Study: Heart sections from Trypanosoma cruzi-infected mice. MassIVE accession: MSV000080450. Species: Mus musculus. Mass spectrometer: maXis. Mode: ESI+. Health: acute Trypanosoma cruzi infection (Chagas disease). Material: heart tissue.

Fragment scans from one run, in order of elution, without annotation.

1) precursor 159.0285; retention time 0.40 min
{"mz_array": [83.0516, 86.9923, 101.0589, 102.0926, 103.0380, 104.9992, 108.0860, 114.0537, 131.0176, 133.0357], "intensity_array": [1000, 204, 527, 275, 204, 263, 263, 204, 204, 204]}

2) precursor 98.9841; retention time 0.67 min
{"mz_array": [80.9754, 95.3393, 98.9843], "intensity_array": [173, 53, 1000]}

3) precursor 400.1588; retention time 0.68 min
{"mz_array": [90.0551, 132.0764, 137.0454, 138.0481], "intensity_array": [235, 301, 1000, 51]}

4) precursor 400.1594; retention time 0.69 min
{"mz_array": [90.0548, 94.0394, 110.0369, 132.0779, 137.0453, 138.0518], "intensity_array": [387, 43, 48, 462, 1000, 42]}

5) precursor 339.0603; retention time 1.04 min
{"mz_array": [90.0561, 97.0291, 107.0486, 110.0354, 113.0374, 120.0833, 123.0616, 172.9523, 223.9654, 227.0658], "intensity_array": [217, 1000, 126, 214, 416, 256, 126, 163, 151, 244]}

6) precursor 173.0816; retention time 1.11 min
{"mz_array": [84.0538, 84.9609, 86.0067, 89.9415, 120.9868, 129.9935, 130.0651, 131.0733, 153.9933, 173.0807], "intensity_array": [145, 1000, 410, 172, 156, 324, 203, 152, 164, 156]}

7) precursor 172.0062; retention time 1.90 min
{"mz_array": [80.0493, 83.0487, 84.0820, 84.9594, 109.0675, 123.0235, 129.9938, 136.0729, 142.9879, 172.0079], "intensity_array": [181, 194, 150, 1000, 150, 150, 375, 189, 198, 282]}

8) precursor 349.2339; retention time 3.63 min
{"mz_array": [85.0660, 91.0524, 98.0965, 105.0682, 115.0559, 119.0833, 131.0837, 133.0635, 232.0599, 349.2306], "intensity_array": [271, 202, 202, 291, 202, 345, 229, 264, 205, 1000]}

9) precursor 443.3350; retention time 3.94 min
{"mz_array": [75.0499, 79.0560, 91.0553, 93.0682, 117.0698, 147.0788, 155.1948, 157.0193, 184.0753, 443.3345], "intensity_array": [76, 65, 117, 65, 54, 57, 62, 56, 237, 1000]}

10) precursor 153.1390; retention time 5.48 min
{"mz_array": [79.0594, 85.0470, 85.8947, 95.0602, 96.0821, 109.0531, 125.0797, 125.1079, 153.1411], "intensity_array": [82, 70, 40, 70, 120, 61, 65, 108, 1000]}

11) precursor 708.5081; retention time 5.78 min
{"mz_array": [251.0459, 327.0761, 383.1393, 439.2003, 440.2057, 495.2639, 496.2664, 551.3247, 607.3875, 663.4504], "intensity_array": [348, 1000, 762, 620, 218, 762, 210, 377, 294, 227]}

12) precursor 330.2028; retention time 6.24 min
{"mz_array": [83.0604, 107.0592, 124.0850, 125.0688, 148.0856, 165.1148, 166.0974, 207.1249, 230.1410, 231.1252], "intensity_array": [583, 107, 1000, 148, 403, 585, 281, 156, 117, 123]}

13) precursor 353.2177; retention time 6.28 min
{"mz_array": [80.0534, 107.0570, 124.0880, 131.1153, 148.0857, 149.0892, 230.1397, 231.1450, 254.1414, 270.0566], "intensity_array": [66, 68, 409, 97, 1000, 77, 681, 77, 142, 102]}

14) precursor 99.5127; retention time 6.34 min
{"mz_array": [79.0020, 87.9878, 88.0051, 89.0082, 92.9492, 97.0099, 98.0081], "intensity_array": [155, 162, 434, 159, 207, 1000, 262]}

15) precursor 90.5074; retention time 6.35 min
{"mz_array": [79.0016, 88.0053, 88.1089, 89.0006], "intensity_array": [199, 1000, 119, 425]}

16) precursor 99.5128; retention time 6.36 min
{"mz_array": [74.9365, 88.0067, 89.0035, 92.9479, 94.9417, 97.0097, 98.0075], "intensity_array": [266, 993, 332, 307, 113, 1000, 219]}

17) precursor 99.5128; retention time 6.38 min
{"mz_array": [74.9365, 88.0041, 92.9492, 97.0100, 98.0065], "intensity_array": [75, 500, 115, 1000, 133]}

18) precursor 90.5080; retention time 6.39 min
{"mz_array": [85.4999, 86.9391, 88.0053, 88.5095, 88.9970], "intensity_array": [419, 162, 1000, 314, 343]}

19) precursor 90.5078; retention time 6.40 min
{"mz_array": [74.9373, 86.9930, 88.0047], "intensity_array": [600, 340, 1000]}

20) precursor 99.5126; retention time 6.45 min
{"mz_array": [78.9978, 87.0040, 88.0051, 90.9486, 97.0092], "intensity_array": [102, 72, 572, 110, 1000]}

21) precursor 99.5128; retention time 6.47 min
{"mz_array": [75.9973, 79.0038, 84.0058, 87.0046, 88.0017, 89.0003, 96.0121, 97.0099], "intensity_array": [254, 331, 92, 546, 85, 231, 369, 1000]}
